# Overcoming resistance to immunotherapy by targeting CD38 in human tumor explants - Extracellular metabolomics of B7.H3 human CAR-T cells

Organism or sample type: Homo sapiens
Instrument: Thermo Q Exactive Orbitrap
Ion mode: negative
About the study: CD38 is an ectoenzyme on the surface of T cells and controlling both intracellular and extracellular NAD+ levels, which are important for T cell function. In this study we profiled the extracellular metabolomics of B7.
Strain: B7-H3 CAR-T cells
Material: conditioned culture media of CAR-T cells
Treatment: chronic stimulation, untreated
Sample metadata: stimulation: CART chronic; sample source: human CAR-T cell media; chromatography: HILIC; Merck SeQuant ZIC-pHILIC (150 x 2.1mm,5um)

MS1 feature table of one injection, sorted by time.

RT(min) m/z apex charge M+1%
10.94 200.986 9.6e5 - -
10.94 193.035 7.6e5 - -
10.94 350.041 7.0e5 - -
10.94 159.029 5.6e5 - -
10.94 312.977 5.6e5 - -
10.94 201.037 5.5e5 - -
10.94 320.067 5.4e5 - -
10.94 283.029 5.3e5 - -
10.94 205.052 5.2e5 - -
10.94 348.025 4.2e5 - -
10.94 434.863 4.1e5 - -
10.94 170.046 4.0e5 - -
10.94 187.072 3.9e5 - -
10.94 321.026 3.7e5 - -
10.94 135.945 3.5e5 - -
10.94 236.987 3.2e5 - -
10.94 261.061 2.8e5 - -
10.94 221.012 2.7e5 - -
10.94 532.840 2.7e5 - -
10.94 295.985 2.6e5 - -
10.96 364.056 1.1e6 - -
10.96 427.053 8.9e5 - -
10.96 379.068 8.3e5 - -
10.96 285.018 7.0e5 - -
10.96 196.894 6.9e5 - -
10.96 243.062 6.5e5 - -
10.96 443.034 5.7e5 - -
10.96 511.110 4.2e5 - -
10.96 213.051 4.1e5 - -
10.96 174.040 3.4e5 - -
10.96 177.040 2.9e5 - -
10.98 278.051 1.8e6 - -
10.98 397.079 6.0e5 - -
10.98 323.061 5.7e5 - -
10.98 387.009 3.7e5 - -
10.98 187.024 3.0e5 - -
10.98 336.886 2.6e5 - -
11.00 259.056 2.2e6 1 10
11.00 218.030 1.8e6 - -
11.00 289.032 1.8e6 1 8
11.00 170.993 8.4e5 - -
11.00 279.035 4.5e5 - -
11.00 230.996 3.8e5 - -
11.00 316.954 3.4e5 - -
11.00 257.041 3.3e5 - -
11.00 207.050 3.3e5 - -
11.00 259.046 3.3e5 - -
11.00 156.030 3.2e5 - -
11.00 261.025 2.8e5 - -
11.01 261.007 2.1e6 1 10
11.01 629.089 1.4e6 1 18
11.01 469.203 7.6e5 - -
11.01 142.998 7.0e5 - -
11.01 461.057 5.2e5 - -
11.01 260.040 3.6e5 - -
11.01 316.937 2.8e5 - -
11.01 215.067 2.6e5 - -
11.03 140.983 1.2e6 - -
11.03 185.009 1.1e6 - -
11.03 257.030 5.5e5 - -
11.03 307.030 4.2e5 - -
11.03 749.050 3.8e5 - -
11.03 727.066 3.4e5 - -
11.03 367.051 3.1e5 - -
11.05 531.110 2.6e6 1 18
11.05 395.063 1.7e6 1 16
11.05 245.030 1.4e6 1 10
11.05 319.030 1.3e6 1 14
11.05 305.062 1.0e6 - -
11.05 149.009 8.1e5 - -
11.05 651.071 5.0e5 - -
11.05 275.040 4.7e5 - -
11.05 247.045 4.6e5 - -
11.05 867.279 3.6e5 - -
11.05 201.004 3.6e5 - -
11.05 186.004 3.5e5 - -
11.05 380.063 3.3e5 - -
11.07 455.115 6.0e5 - -
11.07 394.067 4.3e5 - -
11.07 348.093 4.0e5 - -
11.07 249.061 3.6e5 - -
11.07 275.135 2.9e5 - -
11.09 131.082 2.8e6 - -
11.09 425.038 2.8e6 1 20
11.09 477.068 1.7e6 1 17
11.09 424.041 7.4e5 - -
11.09 267.107 6.4e5 - -
11.09 439.130 5.0e5 - -
11.09 769.301 4.9e5 - -
11.09 553.093 4.7e5 - -
11.09 371.134 4.3e5 - -
11.09 146.993 4.0e5 - -
11.09 365.016 3.3e5 - -
11.09 117.036 2.9e5 - -
11.09 215.114 2.8e5 - -
11.09 311.062 2.8e5 - -
11.09 287.135 2.8e5 - -
11.11 406.031 1.2e6 - -
11.11 392.015 1.1e6 - -
11.11 135.023 7.7e5 - -
11.11 88.988 7.6e5 - -
11.11 671.322 7.5e5 1 29
11.11 217.035 7.2e5 - -
11.11 476.072 4.7e5 - -
11.11 317.146 3.0e5 - -
11.11 353.053 2.6e5 - -
11.13 469.063 1.3e6 - -
11.13 335.178 3.4e5 - -
11.13 381.048 3.2e5 - -
11.13 493.063 2.8e5 - -
11.17 543.178 1.9e6 1 25
11.17 468.067 4.2e5 - -
11.17 123.902 3.1e5 - -
11.19 456.992 1.4e6 - -
11.19 641.157 1.0e6 1 27
11.19 423.258 2.7e5 - -
11.21 379.032 2.4e6 1 12
11.21 145.098 1.1e6 - -
11.21 217.119 6.3e5 - -
11.21 105.757 4.8e5 - -
11.21 663.139 4.5e5 - -
11.21 306.051 4.1e5 - -
11.21 405.128 4.0e5 - -
11.21 217.976 3.3e5 - -
11.21 143.107 2.8e5 - -
11.23 415.036 2.9e6 1 15
11.23 494.058 4.9e5 - -
11.23 161.026 3.2e5 - -
11.23 163.112 3.2e5 - -
11.23 306.939 2.7e5 - -
11.24 423.052 1.6e6 - -
11.24 279.052 1.4e6 - -
11.24 326.973 9.1e5 - -
11.24 378.036 5.9e5 - -
11.24 309.991 5.2e5 - -
11.24 152.986 3.7e5 - -
11.24 183.029 2.8e5 - -
11.26 351.037 2.8e6 1 14
11.26 307.047 1.6e6 - -
11.26 228.996 1.5e6 - -
11.26 338.072 1.4e6 1 17
11.26 362.084 1.3e6 - -
11.26 423.045 1.3e6 - -
11.26 437.018 1.3e6 1 15
11.26 157.011 1.0e6 - -
11.26 88.988 8.5e5 - -
11.26 350.041 8.2e5 - -
11.26 346.947 7.3e5 - -
11.26 96.977 7.1e5 - -
11.26 423.060 6.9e5 - -
11.26 135.037 6.9e5 - -
11.26 422.056 4.1e5 - -
11.26 135.038 4.0e5 - -
11.26 458.999 3.5e5 - -
11.26 554.080 3.1e5 - -
11.26 72.993 2.9e5 - -
11.26 294.082 2.7e5 - -
11.28 328.937 1.2e6 - -
11.28 289.115 9.9e5 1 15
11.28 176.020 3.9e5 - -
11.28 417.062 3.2e5 - -
11.28 135.012 2.6e5 - -
11.30 221.030 4.8e5 - -
11.30 321.046 3.6e5 - -
11.32 135.025 1.3e6 - -
11.32 201.135 9.9e5 - -
11.32 580.258 6.6e5 - -
11.32 231.109 5.5e5 - -
11.32 392.028 5.4e5 - -
11.32 99.009 4.9e5 - -
11.32 134.988 2.9e5 - -
11.32 117.036 2.6e5 - -
11.34 78.959 1.6e6 - -
11.34 178.051 1.1e6 - -
11.34 220.976 5.4e5 - -
11.34 313.019 3.4e5 - -
11.34 348.955 3.3e5 - -
11.36 390.954 7.8e5 - -
11.36 273.025 3.7e5 - -
11.38 135.025 1.3e6 - -
11.38 251.040 2.7e5 - -
11.40 310.988 2.0e6 1 7
11.40 239.003 1.1e6 - -
11.40 387.969 3.0e5 - -
11.42 363.037 6.6e5 - -
11.42 467.044 4.0e5 - -
11.42 380.063 3.8e5 - -
11.42 247.045 3.5e5 - -
11.42 179.019 3.3e5 - -
11.42 238.007 3.1e5 - -
11.42 249.061 2.7e5 - -
11.44 388.965 1.2e6 1 13
11.44 333.057 2.7e5 - -
11.48 428.084 2.8e6 1 14
11.48 201.051 1.2e6 - -
11.48 293.051 4.5e5 - -
11.48 267.035 3.3e5 - -
11.48 327.032 2.9e5 - -
11.48 245.040 2.7e5 - -
11.50 184.985 2.2e6 - -
11.50 432.091 3.7e5 - -
11.50 263.040 3.4e5 - -
11.52 216.928 2.7e6 - -
11.52 395.063 2.5e6 - -
11.52 424.041 2.5e6 - -
11.52 145.061 2.5e6 - -
11.52 239.016 2.5e6 - -
11.52 406.031 2.2e6 - -
11.52 314.905 2.2e6 - -
11.52 381.048 2.1e6 - -
11.52 175.024 1.7e6 - -
11.52 395.027 1.4e6 - -
11.52 378.036 1.0e6 - -
11.52 145.014 1.0e6 - -
11.52 254.913 9.4e5 - -
11.52 115.003 8.8e5 - -
11.52 307.047 8.0e5 - -
11.52 433.134 7.9e5 - -
11.52 198.917 7.9e5 - -
11.52 356.999 5.5e5 - -
11.52 394.067 5.2e5 - -
11.52 236.902 5.1e5 - -
11.52 400.992 5.1e5 - -
11.52 98.974 4.2e5 - -
11.52 136.949 4.2e5 - -
11.52 377.015 4.0e5 - -
11.52 352.041 3.6e5 - -
11.52 241.011 2.8e5 - -
11.52 215.032 2.7e5 - -
11.52 304.991 2.7e5 - -
11.53 213.004 8.8e5 1 9
11.53 275.088 5.9e5 - -
11.53 523.074 4.5e5 - -
11.55 204.999 7.5e5 - -
11.55 341.072 6.4e5 - -
11.57 368.059 2.3e6 1 13
11.57 454.088 1.3e6 - -
11.57 334.046 9.2e5 - -
11.57 216.051 3.8e5 - -
11.57 559.059 3.7e5 1 24
11.57 379.050 3.0e5 - -
11.59 275.040 6.7e5 - -
11.59 349.077 4.4e5 - -
11.59 316.980 3.4e5 - -
11.59 289.067 3.3e5 - -
11.61 365.081 9.4e5 1 21
11.61 257.030 8.2e5 1 12
11.63 245.030 1.4e6 1 12
11.63 302.146 1.3e6 1 11
11.63 335.006 8.8e5 1 11
11.63 246.991 3.4e5 - -
11.65 300.949 9.9e5 - -
11.65 235.045 7.7e5 1 10
11.65 222.972 5.1e5 - -
11.65 242.030 3.9e5 - -
11.67 201.004 2.8e6 1 7
11.67 178.982 8.2e5 - -
11.69 149.009 2.8e6 1 4
11.69 139.040 1.1e6 1 9
11.69 201.040 3.9e5 - -
11.69 258.920 3.7e5 - -
11.69 230.996 3.2e5 - -
11.69 252.982 2.9e5 - -
11.69 451.072 2.8e5 - -
11.69 274.140 2.7e5 - -
11.71 263.051 8.6e5 - -
11.71 219.062 5.6e5 - -
11.71 231.941 5.5e5 - -
11.71 309.046 3.4e5 - -
11.71 194.905 3.0e5 - -
11.73 265.056 5.6e5 - -
11.73 246.025 3.4e5 - -
11.75 146.046 1.4e6 1 5
11.75 190.035 3.6e5 - -
11.75 173.957 2.7e5 - -
11.77 210.931 6.4e5 - -
11.77 317.062 3.4e5 - -
11.79 208.934 1.6e6 - -
11.79 154.947 8.1e5 - -
11.79 233.030 5.2e5 - -
11.81 172.958 2.6e6 - -
11.81 362.084 1.8e6 1 13
11.81 187.024 6.7e5 - -
11.81 286.911 4.4e5 - -
11.81 305.051 3.9e5 - -
11.83 232.924 6.9e5 - -
11.83 308.154 4.6e5 - -
11.87 390.981 1.8e6 1 16
11.87 312.007 1.3e6 - -
11.87 389.985 4.3e5 - -
11.87 244.952 2.8e5 - -
11.89 166.975 1.1e6 1 5
11.89 236.023 3.9e5 1 13
11.91 204.014 4.1e5 - -
11.91 174.004 3.1e5 - -
11.95 262.953 6.1e5 - -
11.95 340.930 4.0e5 - -
11.97 617.153 1.7e6 1 21
11.97 305.062 1.4e6 1 13
11.97 364.052 2.6e5 - -
11.99 263.051 9.7e5 1 9
11.99 219.062 7.0e5 - -
11.99 365.930 4.7e5 - -
12.01 366.927 1.8e6 1 22
12.01 110.970 1.3e6 - -
12.01 308.072 5.2e5 - -
12.01 314.945 3.8e5 - -
12.01 228.921 3.2e5 - -
12.03 209.975 2.4e6 - -
12.03 200.965 2.1e6 1 4
12.03 289.948 1.5e6 - -
12.03 290.946 1.4e6 - -
12.03 148.954 1.2e6 - -
12.03 132.995 1.0e6 - -
12.03 269.942 9.5e5 - -
12.03 128.968 9.4e5 1 15
12.03 90.992 7.9e5 - -
12.03 298.916 6.5e5 - -
12.03 138.987 5.9e5 - -
12.03 211.971 5.6e5 - -
12.03 96.959 4.6e5 - -
12.03 312.942 4.4e5 - -
12.03 186.965 4.2e5 - -
12.03 271.938 4.0e5 - -
12.03 192.961 3.8e5 - -
12.03 202.941 3.0e5 - -
12.03 200.952 2.9e5 - -
12.06 402.994 3.6e5 - -
12.08 348.916 6.6e5 1 18
12.08 208.937 5.8e5 - -
12.08 247.056 2.7e5 - -
12.10 217.035 6.5e5 - -
12.10 194.940 3.2e5 - -
12.12 272.918 4.8e5 - -
12.14 252.914 2.0e6 - -
12.14 336.858 1.4e6 - -
12.14 293.051 7.2e5 1 15
12.14 96.956 6.8e5 - -
12.14 391.018 6.4e5 - -
12.14 456.807 4.1e5 - -
12.14 96.955 3.4e5 - -
12.14 302.966 2.7e5 - -
12.16 293.175 2.2e6 - -
12.16 96.963 8.5e5 - -
12.16 351.037 7.6e5 1 15
12.16 204.998 4.8e5 - -
12.16 127.051 3.3e5 - -
12.18 97.959 1.2e6 - -
12.18 218.905 8.0e5 - -
12.18 232.883 7.8e5 - -
12.18 236.883 7.7e5 - -
12.18 254.894 5.3e5 - -
12.18 272.041 4.1e5 - -
12.18 175.937 3.3e5 - -
12.18 176.933 3.2e5 - -
12.20 176.917 1.4e6 - -
12.20 195.926 1.2e6 - -
12.20 268.997 1.0e6 1 8
12.20 292.894 6.6e5 - -
12.20 408.923 3.2e5 - -
12.20 280.890 2.6e5 - -
12.22 288.986 1.9e6 1 6
12.22 314.864 1.7e6 1 13
12.22 138.970 1.7e6 - -
12.22 216.897 3.8e5 - -
12.24 217.016 7.5e5 - -
12.24 314.876 6.7e5 - -
12.24 136.940 5.4e5 - -
12.24 310.956 5.2e5 1 18
12.24 194.935 3.4e5 - -
12.26 434.813 5.8e5 - -
12.26 272.077 5.3e5 - -
12.26 206.945 2.8e5 - -
12.26 236.105 2.7e5 - -
12.28 85.029 2.1e6 1 5
12.28 293.996 2.0e6 - -
12.28 87.008 1.5e6 - -
12.28 230.999 1.3e6 1 11
12.28 296.972 5.9e5 - -
12.28 126.988 5.1e5 - -
12.28 391.032 4.5e5 - -
12.28 134.916 4.4e5 - -
12.30 212.989 1.2e6 - -
12.30 98.967 3.9e5 - -
12.30 117.036 2.7e5 - -
12.32 96.969 2.9e6 - -
12.32 191.011 1.1e6 - -
12.32 362.041 6.6e5 - -
12.34 363.037 2.8e6 1 14
12.34 402.010 6.6e5 - -
12.34 177.004 3.9e5 - -
12.34 295.996 3.7e5 - -
12.36 372.970 2.6e6 1 14
12.36 381.048 1.4e6 1 13
12.36 371.974 7.0e5 - -
12.36 130.051 6.5e5 - -
12.36 218.944 4.5e5 - -
12.36 380.052 3.6e5 - -
12.38 205.035 4.4e5 - -
12.42 175.024 5.6e5 - -
